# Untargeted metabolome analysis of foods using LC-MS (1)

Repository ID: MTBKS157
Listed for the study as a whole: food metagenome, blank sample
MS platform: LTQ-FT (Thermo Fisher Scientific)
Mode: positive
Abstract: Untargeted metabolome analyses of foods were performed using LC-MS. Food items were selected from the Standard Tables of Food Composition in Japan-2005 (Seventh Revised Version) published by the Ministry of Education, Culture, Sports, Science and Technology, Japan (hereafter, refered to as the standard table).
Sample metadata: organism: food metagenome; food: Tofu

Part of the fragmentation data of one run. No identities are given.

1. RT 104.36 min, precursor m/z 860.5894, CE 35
mz abundance
291.337 4
293.284 14
365.157 3
519.459 30
521.353 28
546.637 4
547.581 6
548.255 7
657.554 50
687.535 4
689.543 4
793.593 6
811.552 100
829.706 3
841.609 5

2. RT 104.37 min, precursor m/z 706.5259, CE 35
mz abundance
351.322 4
367.248 12
423.157 8
543.436 3
625.454 7
643.496 100
657.531 5
661.200 5
675.526 3

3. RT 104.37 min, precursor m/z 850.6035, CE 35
mz abundance
347.267 16
507.269 16
511.289 15
541.492 39
542.617 68
543.570 100
544.527 54
545.293 21
557.696 16
558.707 19
614.607 23
625.577 16
643.413 37
644.357 18
648.092 15
680.034 44
680.695 40
681.596 32
699.833 30
723.659 18
803.074 26
833.637 26

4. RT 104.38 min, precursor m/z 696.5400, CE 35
mz abundance
337.386 13
367.280 6
439.427 6
493.460 11
507.395 15
528.395 6
529.583 8
531.536 24
546.479 8
547.442 30
571.440 43
611.466 58
628.246 12
629.478 100
643.524 7
646.581 42
647.385 42
660.997 8
664.379 11
665.542 56
678.355 12
679.065 8

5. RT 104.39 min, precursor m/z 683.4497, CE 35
mz abundance
317.265 44
331.319 8
333.384 53
373.370 79
389.229 100
405.425 6
431.321 6
493.497 15
507.351 16
509.461 6
527.632 7
547.344 6
583.543 9
612.189 7
619.435 13
633.064 7
633.927 14
647.180 7
655.803 22
664.084 6
665.462 9
666.544 11

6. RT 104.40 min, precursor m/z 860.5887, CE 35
mz abundance
291.168 4
293.349 15
327.219 3
519.261 38
521.465 49
535.442 6
543.300 4
546.448 5
547.544 5
596.830 3
641.984 5
657.472 62
671.688 5
687.641 5
769.107 4
793.538 13
811.589 100
829.333 8
842.922 3

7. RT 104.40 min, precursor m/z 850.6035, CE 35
mz abundance
507.692 28
527.549 18
533.502 19
541.517 81
542.444 69
543.395 100
544.462 68
545.278 22
561.741 15
657.513 16
664.691 19
679.634 92
680.514 85
681.622 27
699.523 16
741.003 23
749.443 15
766.766 40
799.898 16
803.577 26
834.447 21
835.332 20

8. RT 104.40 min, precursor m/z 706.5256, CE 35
mz abundance
367.304 8
423.312 8
625.511 5
643.551 100
675.582 4

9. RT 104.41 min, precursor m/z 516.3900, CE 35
mz abundance
327.326 100
341.278 34
355.306 4
449.247 5
467.262 6
485.134 11
498.814 8

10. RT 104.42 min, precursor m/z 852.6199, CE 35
mz abundance
385.281 15
463.407 18
467.492 15
527.577 25
541.381 59
542.381 88
543.519 50
544.514 71
557.431 23
559.673 15
563.738 15
663.796 15
665.497 14
679.622 50
680.617 100
681.592 32
685.418 22
703.907 30
767.394 16
785.743 36
802.573 20
803.479 20

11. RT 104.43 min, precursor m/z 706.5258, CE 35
mz abundance
351.372 4
367.296 11
368.171 3
423.320 7
642.989 4
643.624 100
661.440 7
675.759 5

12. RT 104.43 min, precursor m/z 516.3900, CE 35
mz abundance
321.311 4
327.242 100
341.205 21
355.311 7
449.488 3
467.247 11
481.243 6
498.675 3
499.322 6

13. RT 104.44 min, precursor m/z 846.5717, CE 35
mz abundance
247.963 6
503.387 9
517.657 5
519.575 4
533.449 6
534.388 3
597.679 4
657.601 22
667.821 3
711.019 5
714.981 4
756.391 5
759.394 10
761.636 11
786.858 7
793.477 9
811.613 100
830.194 6

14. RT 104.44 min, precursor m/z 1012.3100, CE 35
mz abundance
429.167 8
444.878 15
587.370 8
631.266 20
667.518 24
681.618 28
682.506 15
683.472 20
685.656 40
699.504 100
700.774 39
701.653 29
702.568 15
703.703 21
716.805 13
717.710 47
718.647 10
792.547 15
880.834 8
911.694 29
962.729 8
993.757 17

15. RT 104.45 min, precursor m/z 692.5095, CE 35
mz abundance
545.473 25
557.561 4
609.555 3
626.166 5
627.489 31
644.511 82
645.501 100
662.368 9
663.341 56
677.008 5

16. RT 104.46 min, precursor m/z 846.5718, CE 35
mz abundance
519.491 15
521.366 9
533.504 3
546.792 4
549.490 3
657.486 11
701.741 3
765.594 3
778.356 8
783.273 3
797.420 3
811.643 100
829.024 6

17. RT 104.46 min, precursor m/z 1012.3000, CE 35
mz abundance
325.234 24
341.159 14
415.128 21
444.841 15
502.860 16
668.742 20
681.581 46
682.574 11
683.628 63
684.608 15
685.635 42
699.690 100
700.641 52
701.451 39
716.844 29
717.696 26
852.825 15
869.898 27
883.615 13
951.735 18
953.718 11
993.760 21

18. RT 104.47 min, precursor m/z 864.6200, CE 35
mz abundance
293.336 22
491.352 13
505.357 58
507.350 17
521.418 100
553.330 17
561.306 13
643.629 60
659.816 19
685.410 15
691.471 19
697.651 23
701.459 13
715.513 34
743.175 28
783.721 14
797.645 96
815.023 38
815.779 21
829.800 20
846.589 15
847.247 67

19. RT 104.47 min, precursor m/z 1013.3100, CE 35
mz abundance
598.792 10
669.439 10
682.613 33
683.496 48
684.425 28
685.745 40
686.510 12
699.453 13
700.510 41
701.628 100
702.539 14
703.640 43
717.558 19
718.608 25
719.597 29
757.955 10
801.466 11
912.434 14
913.726 15
963.566 17
994.864 16
995.844 18

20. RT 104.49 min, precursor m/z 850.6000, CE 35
mz abundance
293.299 26
417.461 13
507.348 16
509.456 11
521.520 10
541.435 22
543.541 22
561.542 13
643.620 16
659.606 21
660.678 17
679.536 22
701.616 15
704.769 9
765.398 11
783.739 22
797.539 26
800.429 11
801.626 100
815.580 18
832.249 11
833.339 11

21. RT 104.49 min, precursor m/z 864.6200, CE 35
mz abundance
293.787 21
505.435 30
521.333 61
525.261 10
543.406 16
561.419 12
643.564 51
645.556 13
691.302 16
697.712 14
699.666 12
715.519 15
743.389 24
777.724 14
779.982 10
783.654 13
797.528 100
801.621 15
814.607 24
815.372 44
829.575 22
847.077 55

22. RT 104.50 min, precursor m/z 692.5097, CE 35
mz abundance
273.243 3
351.387 3
365.391 5
470.407 4
473.459 4
527.607 3
534.591 4
545.548 23
565.441 5
607.560 6
609.647 5
627.348 20
627.991 5
644.471 37
645.640 100
662.393 4
663.370 67

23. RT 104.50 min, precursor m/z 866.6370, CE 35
mz abundance
422.438 28
423.354 63
424.461 43
446.422 21
505.349 65
506.358 54
527.391 45
528.215 19
544.965 37
545.657 36
546.390 46
627.678 23
681.477 44
684.765 21
685.720 27
699.332 64
700.466 100
718.504 41
782.714 50
799.693 49
800.478 42
849.613 44

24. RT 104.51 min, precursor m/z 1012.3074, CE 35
mz abundance
334.184 18
373.184 18
419.154 14
615.775 25
661.648 15
667.734 39
682.536 23
683.464 100
684.737 76
686.008 32
686.704 26
701.575 96
703.505 63
704.677 68
719.492 25
754.599 19
882.664 16
911.696 26
913.770 36
929.088 15
940.616 18
965.187 19

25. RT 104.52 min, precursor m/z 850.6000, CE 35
mz abundance
293.352 44
391.337 11
491.483 14
507.456 22
508.377 23
509.448 11
541.516 29
543.464 16
659.560 38
660.694 32
679.440 37
685.778 12
701.449 16
779.524 16
783.687 14
797.626 15
800.364 22
801.152 33
801.787 100
819.628 12
832.551 18
833.603 36

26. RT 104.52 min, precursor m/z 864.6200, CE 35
mz abundance
505.380 25
507.563 15
521.444 100
561.511 10
589.723 11
625.484 13
639.039 10
639.768 9
643.680 30
675.551 11
679.548 14
699.605 10
743.331 16
779.759 15
796.820 13
797.661 77
800.803 17
801.747 9
815.399 37
829.444 16
846.786 17
847.456 37

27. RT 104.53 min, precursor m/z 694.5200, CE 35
mz abundance
351.298 3
367.338 3
545.350 18
609.640 5
626.651 9
627.571 23
644.450 100
645.560 75
662.432 14
663.332 56
676.689 3

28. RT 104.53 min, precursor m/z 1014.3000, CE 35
mz abundance
354.986 8
372.903 9
543.629 10
546.610 7
682.344 10
683.597 52
684.574 24
685.580 51
700.590 7
701.575 100
702.550 40
703.594 55
704.687 14
717.569 10
719.432 34
720.605 9
824.229 9
883.696 9
913.757 9
928.766 10
952.776 13
996.722 16

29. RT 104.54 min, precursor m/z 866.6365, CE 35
mz abundance
297.140 26
395.057 41
421.232 26
423.279 57
505.484 100
537.004 24
546.754 39
561.150 30
627.358 49
630.930 33
681.135 25
699.677 57
700.589 74
718.008 62
745.823 35
763.691 25
775.699 26
782.842 42
799.793 27
817.389 44
832.468 39
849.723 45

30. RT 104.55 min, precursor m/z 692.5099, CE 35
mz abundance
351.258 4
543.422 4
625.552 8
643.564 100
661.248 7

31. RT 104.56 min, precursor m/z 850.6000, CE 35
mz abundance
507.828 8
508.689 16
509.337 13
527.509 8
543.460 22
557.377 9
625.611 8
643.672 9
659.598 20
660.473 19
661.540 10
675.437 7
679.385 21
715.380 12
782.860 9
783.693 24
791.761 7
797.387 12
797.994 12
800.688 37
801.752 100
831.851 10

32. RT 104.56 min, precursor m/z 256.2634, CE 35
mz abundance
73.879 5
82.966 12
85.039 20
87.970 100
94.950 13
96.976 10
101.997 92
110.900 6
114.155 9
116.051 67
130.132 40
144.071 19
153.064 6
155.003 3
158.149 32
172.094 30
180.226 4
181.227 4
195.047 5
200.123 22
214.197 36
225.118 4

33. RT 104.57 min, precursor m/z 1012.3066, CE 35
mz abundance
343.300 18
352.220 14
372.052 20
428.942 31
504.288 26
559.563 18
631.715 20
683.795 72
685.680 47
701.607 100
702.496 42
703.496 45
704.793 35
719.638 39
720.629 34
874.751 18
885.277 23
909.866 13
913.763 28
943.608 15
964.709 22
995.866 16

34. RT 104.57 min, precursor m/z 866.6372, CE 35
mz abundance
423.432 59
505.437 87
506.378 30
527.444 25
528.382 21
545.444 52
546.464 45
557.653 17
599.541 27
602.253 17
618.513 18
627.553 20
681.526 27
682.639 17
683.708 18
699.564 100
700.588 73
717.839 19
781.721 17
782.688 42
800.646 26
848.823 27

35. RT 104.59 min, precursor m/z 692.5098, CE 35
mz abundance
351.248 3
625.455 11
643.465 100
661.289 6

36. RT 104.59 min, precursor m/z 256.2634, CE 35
mz abundance
82.927 6
84.974 4
87.928 100
96.953 13
100.067 8
101.999 86
106.992 5
111.084 6
114.087 8
115.997 48
125.169 11
130.167 9
135.014 6
144.078 16
158.156 16
167.202 4
172.221 22
186.149 29
200.235 46
214.224 21
219.250 7
238.296 20

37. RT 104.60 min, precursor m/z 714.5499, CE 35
mz abundance
365.217 16
399.384 7
429.277 8
493.494 32
509.420 9
531.629 16
532.449 14
533.362 73
547.459 8
551.560 8
561.620 9
571.512 12
589.582 7
611.276 37
629.552 97
647.314 100
654.357 7
664.224 11
665.370 26
679.586 42
683.382 8
697.148 35

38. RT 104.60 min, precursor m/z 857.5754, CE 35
mz abundance
527.236 4
543.498 7
544.611 19
545.568 100
546.524 21
561.428 3
563.268 5
585.465 5
668.493 3
669.924 3
683.640 8
684.591 29
685.634 95
745.399 3
757.437 20
795.637 3
839.697 36

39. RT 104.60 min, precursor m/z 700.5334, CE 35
mz abundance
366.817 15
389.418 19
442.734 13
492.436 43
509.529 30
511.295 21
512.845 29
527.677 16
532.246 53
533.008 24
533.642 38
555.008 13
614.507 33
629.601 24
631.467 14
632.417 55
633.590 43
647.369 100
651.391 39
664.009 15
682.673 43
683.358 43

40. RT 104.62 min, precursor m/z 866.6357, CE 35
mz abundance
347.348 20
383.295 22
423.416 63
497.975 19
504.282 19
505.522 57
506.463 21
517.439 21
527.453 45
529.510 24
545.498 45
611.609 19
681.468 36
683.596 17
699.459 100
777.329 18
781.584 44
798.539 32
799.725 57
816.306 25
817.397 35
848.777 23

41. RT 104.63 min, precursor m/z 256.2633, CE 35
mz abundance
79.053 5
84.873 6
87.899 63
90.967 4
95.071 5
97.124 9
102.005 100
107.083 8
109.014 10
111.068 4
116.010 47
124.877 3
129.938 26
135.112 15
137.130 4
144.061 19
158.108 23
167.199 4
172.023 48
186.162 10
200.181 42
214.234 22

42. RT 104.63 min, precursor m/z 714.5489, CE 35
mz abundance
237.221 6
339.235 12
351.854 6
381.388 7
383.356 5
454.044 5
491.691 8
493.460 26
532.384 12
533.641 35
561.535 8
571.463 14
589.705 11
611.532 19
629.416 54
647.427 100
665.599 21
679.334 22
682.760 6
695.995 13
696.642 13
697.348 18

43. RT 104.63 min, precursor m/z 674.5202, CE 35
mz abundance
323.234 13
348.876 14
448.737 13
507.766 13
530.068 14
545.774 15
574.569 11
603.633 27
604.535 11
606.766 22
607.616 21
613.539 16
614.426 15
615.355 10
621.297 100
625.176 69
625.830 12
639.467 14
643.290 23
655.384 13
656.634 14
657.320 15

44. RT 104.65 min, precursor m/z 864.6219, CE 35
mz abundance
293.227 25
399.356 11
423.360 30
505.398 100
509.436 11
527.061 23
529.323 33
545.512 44
555.573 11
573.422 10
587.341 12
627.371 14
641.694 11
655.540 10
675.349 29
681.548 16
691.404 30
699.573 62
753.447 30
799.565 34
817.376 23
831.526 12

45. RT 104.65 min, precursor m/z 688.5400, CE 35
mz abundance
307.211 4
313.247 10
335.375 4
347.329 4
351.315 5
365.250 14
409.449 6
507.495 47
517.384 4
545.477 20
563.203 14
567.171 8
574.453 4
585.540 8
603.467 50
604.843 4
620.923 8
621.566 100
639.165 8
669.036 4
670.753 16
671.610 4

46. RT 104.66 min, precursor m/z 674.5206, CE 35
mz abundance
210.895 11
240.925 13
313.674 12
369.243 9
459.491 10
471.464 11
507.444 25
563.177 22
593.238 8
600.070 9
603.439 35
607.396 22
614.727 14
621.340 100
624.334 23
625.413 77
629.578 10
639.531 9
643.400 18
655.361 15
656.384 38
657.338 29

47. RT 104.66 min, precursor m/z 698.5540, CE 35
mz abundance
337.382 18
351.375 5
355.339 14
405.455 7
473.370 5
477.344 12
491.533 45
505.432 16
508.411 9
531.432 100
548.432 7
572.513 10
613.573 52
630.487 21
631.577 67
649.318 38
662.055 5
662.899 7
665.952 7
667.252 7
680.483 11
681.491 5

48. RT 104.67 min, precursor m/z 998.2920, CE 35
mz abundance
291.303 32
479.145 17
543.535 12
686.365 70
687.410 96
702.211 30
703.692 15
721.953 18
840.694 66
911.595 17
913.107 21
931.302 34
944.357 38
945.746 55
952.454 38
963.324 100
981.681 29

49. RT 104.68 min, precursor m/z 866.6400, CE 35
mz abundance
423.311 76
463.366 33
505.397 81
507.485 32
521.478 35
522.510 51
527.452 33
545.507 70
627.424 24
643.683 27
644.666 37
681.616 45
699.198 80
699.818 58
716.594 24
717.372 33
781.475 50
798.698 75
799.699 100
816.498 42
848.338 28
849.393 32

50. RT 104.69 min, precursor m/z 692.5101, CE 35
mz abundance
625.393 5
626.471 12
643.681 59
644.532 100
658.672 5
661.164 6
662.388 18
675.268 5
676.154 4

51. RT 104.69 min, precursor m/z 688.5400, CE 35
mz abundance
269.170 3
313.230 11
335.287 5
353.251 8
365.446 10
391.393 6
409.487 7
507.599 34
523.058 5
544.999 3
545.635 18
563.026 16
567.348 6
575.519 6
585.597 7
603.497 52
621.511 100
638.921 4
639.574 8
652.448 7
670.160 6
671.277 12

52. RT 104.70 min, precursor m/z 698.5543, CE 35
mz abundance
337.329 8
351.347 6
355.296 12
383.309 4
388.164 5
395.309 6
423.431 7
477.374 9
491.446 49
505.450 8
508.374 5
513.521 7
531.524 100
549.451 14
573.678 5
613.645 49
630.811 22
631.603 54
648.612 6
649.564 23
667.246 5
680.619 13

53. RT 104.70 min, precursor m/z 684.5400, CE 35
mz abundance
317.370 100
333.290 46
334.257 21
373.247 48
374.257 39
375.413 24
389.404 72
390.399 26
391.346 28
491.325 17
531.450 32
548.970 17
599.169 19
603.160 19
628.876 18
631.464 42
634.413 18
649.472 28
653.455 20
656.382 36
666.044 39
667.161 45

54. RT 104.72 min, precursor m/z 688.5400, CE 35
mz abundance
269.219 4
291.203 6
309.333 3
313.233 11
353.408 7
365.162 3
409.387 5
507.455 40
545.523 20
563.272 16
567.374 4
575.099 11
585.599 6
603.425 64
620.787 4
621.411 100
639.274 3
652.074 3
670.194 11
671.096 9

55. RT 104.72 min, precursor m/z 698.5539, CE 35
mz abundance
337.330 11
355.330 14
369.254 5
395.324 6
423.360 16
439.445 6
477.516 14
491.443 58
505.308 12
531.489 100
549.147 13
572.654 7
612.938 8
613.650 48
630.690 17
631.474 58
645.444 6
648.672 26
649.455 27
663.584 6
667.370 6
680.571 13

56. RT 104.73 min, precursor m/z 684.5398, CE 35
mz abundance
318.195 31
333.230 62
355.352 43
373.410 100
374.428 35
389.358 97
423.337 34
491.508 31
531.412 36
549.301 34
557.368 29
571.334 22
584.670 22
616.607 27
625.090 20
631.491 65
634.369 23
649.604 22
653.344 62
665.481 24
666.481 63
667.708 35

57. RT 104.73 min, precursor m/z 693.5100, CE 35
mz abundance
351.314 3
352.367 3
625.621 9
626.476 13
643.441 54
644.558 100
661.449 4
662.489 9
675.587 4

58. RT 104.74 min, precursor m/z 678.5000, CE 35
mz abundance
359.211 6
367.297 100
423.303 44
485.500 5
488.539 5
522.761 7
557.486 9
592.814 5
593.509 10
596.807 6
610.476 11
611.416 54
622.094 6
625.557 9
628.480 14
629.339 20
643.228 48
644.004 5
646.991 11
650.728 9
660.035 10
661.217 86

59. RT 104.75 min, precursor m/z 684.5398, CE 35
mz abundance
317.081 34
318.284 17
333.367 56
334.221 18
335.323 19
355.314 36
373.372 76
389.339 100
390.289 32
391.439 28
423.250 19
477.358 24
491.546 17
549.358 24
613.484 23
617.573 19
625.541 16
631.294 29
652.534 21
665.780 33
666.711 26
667.523 16

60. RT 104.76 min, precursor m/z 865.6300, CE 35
mz abundance
293.367 31
294.357 25
505.468 40
506.490 32
521.346 100
522.430 77
561.432 25
562.560 19
643.414 40
644.478 73
662.715 19
676.562 24
691.630 20
698.494 27
715.382 37
716.426 64
744.134 18
797.625 34
798.679 81
815.512 21
816.469 34
848.252 35

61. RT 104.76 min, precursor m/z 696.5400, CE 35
mz abundance
337.241 8
355.177 13
367.360 12
387.252 13
507.436 18
513.492 9
529.457 16
531.567 14
545.378 12
546.414 16
547.406 60
571.473 24
609.455 8
610.877 10
611.565 38
628.375 19
629.519 100
646.680 50
647.536 46
664.529 38
665.479 32
678.998 20

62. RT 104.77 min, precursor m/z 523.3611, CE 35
mz abundance
196.937 7
211.119 100
212.157 5
259.110 5
267.147 65
267.755 6
282.284 6
313.346 44
401.482 6
415.800 9
430.129 9
436.343 5
456.334 6
463.486 16
465.194 5
473.503 9
474.691 9
491.705 10
492.557 5
493.824 6
505.143 42
505.930 8

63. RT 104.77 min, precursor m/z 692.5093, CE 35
mz abundance
293.198 4
351.026 3
356.418 3
367.177 8
465.464 3
519.477 3
562.548 4
590.025 4
625.660 9
626.652 18
643.519 64
644.496 100
658.614 4
661.407 14
662.412 20
675.653 3
